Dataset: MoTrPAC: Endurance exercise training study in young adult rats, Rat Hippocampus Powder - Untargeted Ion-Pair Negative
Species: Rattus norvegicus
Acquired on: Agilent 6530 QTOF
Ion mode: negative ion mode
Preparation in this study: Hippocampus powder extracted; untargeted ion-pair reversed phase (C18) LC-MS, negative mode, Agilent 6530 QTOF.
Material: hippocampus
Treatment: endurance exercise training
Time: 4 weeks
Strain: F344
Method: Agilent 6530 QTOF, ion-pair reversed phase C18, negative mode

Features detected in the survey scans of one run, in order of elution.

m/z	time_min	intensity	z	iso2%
281.081	7.54	2.2e3	-	-
572.991	7.54	1.7e3	-	-
484.083	7.54	1.5e3	-	-
580.128	7.54	1.4e3	1	-
355.004	7.54	1.2e3	-	-
550.111	7.54	1.1e3	-	-
497.003	7.55	2.1e3	-	-
87.009	7.55	1.7e3	-	-
602.110	7.55	1.4e3	-	-
534.977	7.55	1.2e3	-	-
350.110	7.57	2.7e3	-	-
187.981	7.57	2.0e3	-	-
469.028	7.57	1.3e3	-	-
217.003	7.57	1.2e3	-	-
572.093	7.57	1.2e3	-	-
99.926	7.57	1.2e3	-	-
342.074	7.57	1.1e3	-	-
498.989	7.59	1.4e3	-	-
1051.947	7.60	2.0e3	-	-
490.990	7.60	1.7e3	-	-
132.924	7.60	1.6e3	-	-
511.022	7.62	2.3e3	-	-
473.029	7.62	1.5e3	-	-
115.921	7.62	1.3e3	-	-
296.184	7.62	1.3e3	-	-
604.960	7.62	1.2e3	-	-
221.030	7.64	2.6e3	-	-
527.009	7.64	1.6e3	-	-
422.999	7.65	2.6e3	-	-
587.001	7.65	2.1e3	1	-
214.182	7.65	2.0e3	-	-
381.010	7.65	1.9e3	-	-
456.996	7.65	1.7e3	-	-
503.042	7.65	1.6e3	-	-
374.992	7.65	1.5e3	-	-
372.171	7.65	1.2e3	-	-
131.945	7.65	1.1e3	-	-
340.991	7.65	1.1e3	-	-
130.944	7.67	5.0e3	-	-
498.982	7.67	1.6e3	-	-
454.173	7.67	1.5e3	-	-
602.995	7.67	1.4e3	-	-
577.014	7.67	1.3e3	-	-
141.018	7.67	1.2e3	-	-
463.011	7.69	2.9e3	-	-
608.117	7.69	2.6e3	-	-
630.098	7.69	1.7e3	-	-
580.985	7.69	1.3e3	-	-
555.033	7.69	1.3e3	-	-
629.050	7.69	1.2e3	-	-
704.988	7.69	1.1e3	-	-
704.120	7.70	5.0e3	1	20
400.080	7.70	4.7e3	-	-
116.929	7.70	4.7e3	-	-
482.083	7.70	3.5e3	-	-
303.033	7.70	2.9e3	-	-
476.069	7.70	2.9e3	-	-
478.023	7.70	2.3e3	-	-
498.054	7.70	2.0e3	-	-
564.083	7.70	1.7e3	-	-
387.026	7.70	1.4e3	-	-
511.226	7.70	1.4e3	-	-
522.967	7.70	1.3e3	-	-
571.029	7.70	1.2e3	-	-
607.026	7.72	3.8e3	1	-
682.136	7.72	3.6e3	-	-
438.994	7.72	3.6e3	-	-
445.011	7.72	2.4e3	-	-
726.101	7.72	2.2e3	-	-
682.091	7.72	1.8e3	-	-
629.005	7.72	1.6e3	-	-
609.011	7.72	1.5e3	-	-
651.038	7.72	1.3e3	-	-
540.970	7.72	1.3e3	-	-
358.948	7.72	1.3e3	-	-
463.073	7.72	1.2e3	-	-
363.008	7.74	5.0e3	-	-
585.044	7.74	4.6e3	-	-
660.110	7.74	3.9e3	-	-
527.015	7.74	2.7e3	-	-
520.997	7.74	2.6e3	-	-
496.193	7.74	2.5e3	-	-
489.039	7.74	2.5e3	-	-
423.026	7.74	2.4e3	-	-
563.014	7.74	2.3e3	-	-
603.001	7.74	2.2e3	-	-
622.988	7.74	1.8e3	-	-
889.036	7.74	1.7e3	-	-
942.122	7.74	1.6e3	-	-
441.968	7.74	1.5e3	-	-
578.195	7.74	1.4e3	-	-
986.130	7.74	1.3e3	-	-
922.132	7.74	1.2e3	-	-
376.117	7.74	1.2e3	-	-
556.970	7.74	1.1e3	-	-
541.034	7.75	4.8e3	1	-
823.046	7.75	2.3e3	-	-
563.059	7.75	1.9e3	-	-
867.058	7.75	1.5e3	1	-
584.993	7.75	1.3e3	-	-
660.989	7.75	1.3e3	-	-
467.053	7.75	1.3e3	-	-
407.022	7.75	1.2e3	-	-
636.150	7.75	1.2e3	-	-
548.098	7.77	3.3e3	1	-
801.063	7.77	2.0e3	-	-
276.941	7.77	1.4e3	-	-
594.974	7.77	1.4e3	-	-
538.970	7.77	1.3e3	-	-
566.101	7.77	1.2e3	-	-
494.964	7.77	1.1e3	-	-
777.018	7.77	1.1e3	-	-
451.002	7.79	4.9e3	-	-
96.970	7.79	2.7e3	-	-
711.031	7.79	2.4e3	-	-
733.015	7.79	1.9e3	-	-
570.079	7.79	1.6e3	-	-
548.975	7.79	1.2e3	-	-
495.010	7.79	1.2e3	-	-
378.982	7.79	1.2e3	-	-
516.993	7.79	1.1e3	-	-
376.121	7.79	1.1e3	-	-
447.029	7.80	1.5e3	-	-
924.995	7.80	1.2e3	-	-
61.989	7.82	4.1e3	-	-
168.991	7.82	1.3e3	-	-
865.068	7.84	1.9e3	-	-
621.004	7.84	1.5e3	-	-
702.134	7.85	3.1e3	1	-
775.036	7.85	3.0e3	-	-
797.020	7.85	2.8e3	-	-
627.067	7.85	2.1e3	-	-
887.052	7.85	1.7e3	-	-
338.989	7.85	1.7e3	-	-
690.019	7.85	1.6e3	-	-
627.021	7.85	1.4e3	-	-
703.011	7.85	1.2e3	-	-
268.916	7.87	3.7e3	-	-
511.037	7.87	2.8e3	-	-
1099.074	7.87	1.7e3	-	-
1143.038	7.87	1.5e3	-	-
492.063	7.87	1.4e3	-	-
1189.100	7.87	1.4e3	-	-
553.046	7.87	1.3e3	-	-
855.000	7.87	1.3e3	-	-
724.994	7.87	1.3e3	-	-
945.040	7.87	1.3e3	-	-
482.998	7.87	1.2e3	-	-
951.058	7.88	4.8e3	1	-
405.031	7.88	4.0e3	-	-
449.058	7.88	3.2e3	-	-
599.985	7.88	2.1e3	-	-
438.970	7.88	2.1e3	-	-
612.982	7.88	2.0e3	-	-
1113.039	7.88	1.9e3	-	-
713.012	7.88	1.7e3	-	-
536.990	7.88	1.6e3	-	-
530.989	7.88	1.6e3	-	-
946.005	7.88	1.4e3	-	-
959.003	7.88	1.3e3	-	-
691.028	7.90	4.4e3	1	-
427.014	7.90	3.9e3	-	-
1185.059	7.90	3.6e3	1	24
503.000	7.90	3.3e3	-	-
685.010	7.90	3.1e3	1	-
429.988	7.90	3.1e3	-	-
1009.049	7.90	2.7e3	-	-
423.971	7.90	2.6e3	-	-
706.991	7.90	2.6e3	1	-
1031.027	7.90	2.5e3	-	-
1053.003	7.90	2.1e3	-	-
442.986	7.90	1.9e3	-	-
524.982	7.90	1.9e3	1	-
1121.054	7.90	1.9e3	-	-
748.005	7.90	1.8e3	-	-
1037.043	7.90	1.7e3	-	-
745.033	7.90	1.5e3	-	-
1135.023	7.90	1.5e3	-	-
560.200	7.90	1.5e3	-	-
967.019	7.90	1.4e3	-	-
1091.057	7.90	1.3e3	-	-
907.092	7.90	1.3e3	-	-
471.040	7.90	1.1e3	-	-
789.005	7.92	3.1e3	-	-
767.022	7.92	3.0e3	1	-
509.017	7.92	2.5e3	1	-
1100.047	7.92	2.5e3	-	-
983.994	7.92	2.3e3	1	-
1094.030	7.92	1.8e3	-	-
481.016	7.92	1.5e3	-	-
769.988	7.92	1.5e3	1	-
486.965	7.92	1.5e3	-	-
606.985	7.92	1.1e3	-	-
505.978	7.93	1.4e3	-	-
78.960	7.93	1.2e3	-	-
1010.050	7.97	3.2e3	1	-
1054.012	7.97	3.1e3	-	-
1032.033	7.97	2.7e3	-	-
514.970	7.97	1.6e3	-	-
1093.034	7.98	3.9e3	-	-
1078.021	7.98	3.1e3	-	-
422.926	7.98	3.1e3	-	-
983.927	7.98	2.8e3	-	-
1019.048	7.98	2.4e3	-	-
801.992	7.98	1.2e3	-	-
526.973	7.98	1.2e3	-	-
817.001	8.00	4.7e3	1	-
532.011	8.00	4.5e3	1	-
672.071	8.00	4.2e3	-	-
1071.052	8.00	3.5e3	1	-
1043.059	8.00	2.5e3	1	-
1065.046	8.00	2.4e3	-	-
1124.013	8.00	2.0e3	-	-
1087.020	8.00	1.8e3	-	-
758.056	8.00	1.7e3	-	-
446.936	8.00	1.5e3	-	-
268.898	8.00	1.2e3	-	-
1178.014	8.00	1.1e3	-	-
607.028	8.02	4.5e3	-	-
1103.044	8.02	3.8e3	1	-
754.010	8.02	3.7e3	-	-
517.002	8.02	3.6e3	-	-
434.041	8.02	3.4e3	-	-
1139.023	8.02	2.8e3	-	-
749.038	8.02	2.0e3	-	-
810.983	8.02	1.9e3	-	-
728.065	8.02	1.8e3	-	-
895.045	8.02	1.7e3	-	-
1114.043	8.02	1.6e3	-	-
1154.029	8.02	1.5e3	-	-
851.976	8.02	1.3e3	-	-
410.008	8.02	1.3e3	-	-
553.990	8.02	1.2e3	-	-
1193.026	8.02	1.1e3	-	-
363.029	8.03	5.1e3	1	-
1090.095	8.03	5.0e3	1	-
1112.072	8.03	4.2e3	-	-
1097.064	8.03	4.1e3	-	-
384.007	8.03	4.1e3	-	-
431.987	8.03	3.9e3	-	-
763.009	8.03	3.1e3	-	-
1119.044	8.03	3.1e3	-	-
902.553	8.03	2.2e3	-	-
444.984	8.03	2.1e3	-	-
770.019	8.05	1.2e3	-	-
434.072	8.08	1.3e3	-	-
445.012	8.08	1.3e3	-	-
1140.103	8.08	1.3e3	-	-
708.068	8.08	1.3e3	-	-
734.086	8.08	1.1e3	-	-
785.042	8.08	1.1e3	-	-
833.064	8.10	3.2e3	1	-
848.038	8.10	1.8e3	-	-
996.005	8.10	1.1e3	-	-
1148.099	8.12	1.8e3	-	-
911.027	8.12	1.4e3	-	-
480.985	8.12	1.1e3	-	-
916.276	8.13	1.1e3	1	-
699.074	8.17	1.2e3	-	-
554.207	8.23	1.1e3	-	-
134.047	8.30	1.2e3	-	-
434.072	8.37	3.2e3	-	-
505.000	8.38	1.5e3	-	-
422.998	8.38	1.3e3	-	-
130.945	8.40	1.8e3	-	-
263.022	8.42	1.3e3	-	-
116.929	8.43	1.1e3	-	-
59.015	8.47	1.3e3	-	-
670.092	8.48	2.9e3	-	-
1118.084	8.48	2.1e3	-	-
535.018	8.48	2.0e3	-	-
507.020	8.48	1.9e3	-	-
889.635	8.48	1.8e3	-	-
451.044	8.48	1.8e3	-	-
463.993	8.48	1.5e3	-	-
899.622	8.50	4.2e3	-	-
1056.183	8.50	3.6e3	1	-
797.104	8.50	2.6e3	-	-
1098.099	8.50	2.5e3	-	-
461.997	8.50	2.1e3	-	-
1097.104	8.50	2.0e3	-	-
749.039	8.50	2.0e3	-	-
1140.105	8.50	1.5e3	-	-
897.617	8.50	1.2e3	-	-
83.126	8.50	1.2e3	-	-
61.697	8.52	3.2e3	-	-
62.333	8.52	2.9e3	-	-
78.960	8.52	2.5e3	-	-
61.776	8.52	2.3e3	-	-
319.038	8.52	2.2e3	-	-
62.280	8.52	2.2e3	-	-
792.090	8.52	2.0e3	-	-
102.109	8.52	2.0e3	-	-
410.055	8.52	2.0e3	-	-
100.678	8.52	1.9e3	-	-
90.815	8.52	1.8e3	-	-
666.102	8.52	1.7e3	-	-
102.041	8.52	1.5e3	-	-
61.657	8.52	1.5e3	-	-
628.090	8.52	1.4e3	-	-
472.085	8.52	1.1e3	-	-
93.768	8.52	1.1e3	-	-
61.062	8.53	4.4e3	-	-
60.117	8.53	3.9e3	-	-
59.854	8.53	3.2e3	-	-
61.168	8.53	3.0e3	-	-
60.066	8.53	3.0e3	-	-
100.744	8.53	2.9e3	-	-
79.330	8.53	2.8e3	-	-
102.239	8.53	2.3e3	-	-
89.651	8.53	2.3e3	-	-
102.173	8.53	2.3e3	-	-
79.385	8.53	2.2e3	-	-
62.174	8.53	2.1e3	-	-
707.137	8.53	1.9e3	-	-
107.578	8.53	1.9e3	-	-
79.442	8.53	1.7e3	-	-
81.811	8.53	1.7e3	-	-
90.720	8.53	1.7e3	-	-
74.320	8.53	1.5e3	-	-
102.303	8.53	1.5e3	-	-
1054.200	8.53	1.5e3	-	-
144.466	8.53	1.4e3	-	-
62.387	8.53	1.4e3	-	-
89.698	8.53	1.4e3	-	-
60.905	8.53	1.4e3	-	-
218.103	8.53	1.3e3	-	-
125.515	8.53	1.3e3	-	-
51.374	8.53	1.3e3	-	-
61.380	8.53	1.3e3	-	-
80.743	8.53	1.2e3	-	-
125.303	8.53	1.2e3	-	-
62.014	8.53	1.2e3	-	-
211.001	8.53	1.1e3	-	-
60.010	8.55	4.8e3	-	-
60.038	8.55	4.4e3	-	-
59.880	8.55	4.3e3	-	-
59.910	8.55	4.3e3	-	-
124.245	8.55	3.9e3	-	-
61.115	8.55	3.8e3	-	-
59.802	8.55	3.4e3	-	-
79.268	8.55	3.3e3	-	-
80.565	8.55	3.0e3	-	-
79.209	8.55	2.9e3	-	-
885.625	8.55	2.8e3	2	-
91.889	8.55	2.3e3	-	-
79.151	8.55	2.2e3	-	-
80.685	8.55	2.1e3	-	-
75.137	8.55	2.1e3	-	-
125.799	8.55	2.0e3	-	-
60.748	8.55	1.9e3	-	-
74.277	8.55	1.9e3	-	-
124.457	8.55	1.8e3	-	-
60.826	8.55	1.7e3	-	-
81.932	8.55	1.7e3	-	-
90.860	8.55	1.6e3	-	-
103.676	8.55	1.6e3	-	-
61.273	8.55	1.4e3	-	-
127.434	8.55	1.4e3	-	-
125.462	8.55	1.4e3	-	-
1013.162	8.55	1.4e3	-	-
125.940	8.55	1.3e3	-	-
106.384	8.55	1.3e3	-	-
96.970	8.55	1.3e3	-	-
108.679	8.55	1.2e3	-	-
1059.157	8.57	3.6e3	2	-
80.624	8.57	3.0e3	-	-
80.507	8.57	2.7e3	-	-
61.009	8.57	2.7e3	-	-
688.506	8.57	2.1e3	-	-
793.047	8.57	2.1e3	-	-
91.794	8.57	1.9e3	-	-
91.701	8.57	1.6e3	-	-
63.616	8.57	1.5e3	-	-
60.954	8.57	1.4e3	-	-
1070.147	8.58	4.8e3	2	-
504.045	8.58	4.6e3	1	-
1096.102	8.58	4.3e3	-	-
1065.170	8.58	4.1e3	-	-
1160.140	8.58	3.8e3	1	-
63.455	8.58	3.3e3	-	-
61.617	8.58	2.9e3	-	-
63.294	8.58	2.3e3	-	-
61.538	8.58	2.0e3	-	-
64.584	8.58	1.9e3	-	-
61.855	8.58	1.8e3	-	-
81.872	8.58	1.7e3	-	-
83.186	8.58	1.6e3	-	-
63.401	8.58	1.4e3	-	-
63.346	8.58	1.4e3	-	-
81.990	8.58	1.4e3	-	-
558.064	8.58	1.4e3	-	-
62.493	8.58	1.3e3	-	-
60.861	8.58	1.3e3	-	-
91.982	8.58	1.3e3	-	-
1077.182	8.58	1.2e3	-	-
52.854	8.58	1.2e3	-	-
54.501	8.58	1.2e3	-	-
794.060	8.60	4.2e3	1	-
368.038	8.60	4.2e3	-	-
